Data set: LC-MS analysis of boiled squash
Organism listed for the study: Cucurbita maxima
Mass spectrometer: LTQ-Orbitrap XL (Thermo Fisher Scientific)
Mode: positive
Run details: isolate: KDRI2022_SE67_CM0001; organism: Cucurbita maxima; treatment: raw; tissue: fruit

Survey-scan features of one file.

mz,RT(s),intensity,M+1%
268.948,285,9.6e5,-
182.962,285,9.3e5,-
198.940,285,8.0e5,11
128.019,286,8.5e6,2
152.036,286,6.6e6,1
111.010,286,5.0e6,4
241.999,287,4.8e6,26
423.955,287,1.7e6,-
200.973,287,1.3e6,-
111.012,287,1.2e6,-
425.952,287,8.9e5,37
382.928,287,8.7e5,-
424.955,287,8.1e5,-
151.035,289,7.4e7,0
110.009,289,4.9e7,2
223.989,289,1.6e7,25
265.015,289,1.3e7,25
128.019,289,1.0e7,2
125.986,289,7.5e6,2
169.046,289,6.6e6,4
111.010,289,5.8e6,4
239.966,289,4.9e6,12
167.013,289,3.6e6,5
129.020,289,1.1e6,8
102.034,289,1.0e6,-
283.026,289,1.0e6,29
309.974,289,9.9e5,34
170.047,289,8.0e5,8
171.992,289,6.9e5,-
156.014,290,4.1e6,3
152.038,290,3.6e6,2
263.933,290,6.9e5,12
110.009,292,2.5e7,4
125.986,292,4.3e6,4
169.046,292,2.8e6,10
128.019,293,3.7e6,-
547.935,297,7.8e5,102
151.035,302,2.3e6,-
147.113,309,2.1e7,0
130.086,309,2.1e6,6
